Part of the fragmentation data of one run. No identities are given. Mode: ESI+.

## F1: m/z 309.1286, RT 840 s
309.1268 999
240.8978 213
137.0597 150
90.9760 136
82.9439 121
124.0870 121
184.9803 112
222.1234 112
242.8464 107
271.1310 107
240.9674 102
241.9888 102
80.9490 97
307.1848 97
153.0870 82
90.9626 68
187.9897 63
222.8951 53

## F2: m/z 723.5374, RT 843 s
723.5370 999
364.2599 61
361.2762 54
583.5188 53
313.2715 49
586.5053 49
721.1480 28
721.5692 27
720.5691 26
387.2510 24
362.2675 23
553.4729 23
299.2600 22
656.5247 22
201.1652 21
685.4194 21
157.1031 21
720.9652 21
583.4570 20
663.5032 20
504.8049 19
666.4854 19
97.0611 18
565.3247 18
119.0732 18
485.1900 18
621.3920 18
135.0881 17

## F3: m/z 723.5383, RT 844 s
723.5411 999
361.2733 83
313.2740 70
721.4550 58
364.2591 49
587.4607 44
720.9917 31
117.0908 31
365.2592 30
283.0974 29
91.0580 26
693.1346 24
720.5077 24
279.2655 23
175.1067 22
586.5159 22
721.6324 22
194.9987 22
664.4799 21
85.0627 20
704.2188 20
269.2223 19
542.4789 19
171.1122 18
653.2601 18
266.2846 17
187.9890 17
202.1671 17

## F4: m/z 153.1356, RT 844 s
153.1367 999
119.0693 69
133.9283 63
111.0506 42

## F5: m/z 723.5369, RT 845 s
723.5378 999
313.2716 171
361.2668 152
721.4312 133
658.6064 105
663.4911 94
685.4360 88
252.9414 86
542.4755 86
680.4771 84
543.4892 81
364.2584 75
667.5161 75
667.4941 71
117.0640 69
124.9347 69
666.4611 69
297.3139 66
340.1606 66
563.3613 66
719.6615 64
405.1974 62
385.9956 60
583.4754 58
653.5222 58
429.3430 56
537.2632 56
721.4823 54

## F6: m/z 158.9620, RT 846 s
90.9756 999
158.9643 127
90.9312 52
91.9777 41

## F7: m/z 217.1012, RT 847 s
217.1005 999
201.1064 185
189.1216 135
202.0687 126
177.1377 112
90.9754 108
80.9476 99
133.9292 95
161.1068 95
200.1178 90
161.0161 85
202.1229 85
202.1407 81
135.9080 59

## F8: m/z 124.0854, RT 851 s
124.0861 999
115.9641 12
121.9492 5

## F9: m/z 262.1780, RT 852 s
262.1757 999
145.0548 113
154.9790 109
228.8904 109
165.0966 94
176.1492 94
119.0602 86
243.2462 86
202.8595 75
220.1718 68
244.1507 68
90.9762 64

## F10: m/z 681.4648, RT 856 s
613.4813 999
679.5474 294
614.4830 236
614.4303 126
681.4676 106
617.5206 90
679.5986 73
475.9934 71
439.2120 69
678.4259 67
89.0561 63
124.9373 63
233.1810 63
664.6705 63
554.8457 61
327.1724 59
518.3472 57
613.8806 55
615.4778 53
634.4559 53
613.3402 51
678.6416 51
189.1091 49
315.1845 49
357.2203 49
580.5154 49
661.4728 49
679.6614 49

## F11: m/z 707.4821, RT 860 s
639.4965 999
640.4999 409
184.0731 156
707.4832 82
705.5596 77
704.9898 57
551.3279 50
641.5025 47
642.4912 45
704.5634 43
640.4198 36
704.4471 35
640.1702 33
663.4509 33
261.2243 30
495.2655 29
293.9415 26
439.2006 24
244.1611 24
259.1111 24
580.3086 24
705.4660 24
703.8060 23
313.2781 20
447.2821 20
475.3248 20
612.4290 20

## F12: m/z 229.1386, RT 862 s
229.1393 999
145.9491 154
129.9731 86
147.0791 55
150.0664 55
182.8917 55
167.0598 52
163.9604 50
118.9674 39
189.0931 31

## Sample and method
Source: Mus musculus
Acquired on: maXis
Preparation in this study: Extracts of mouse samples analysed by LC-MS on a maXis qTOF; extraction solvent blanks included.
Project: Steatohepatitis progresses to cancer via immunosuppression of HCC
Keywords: HCC, NAFLD, NASH
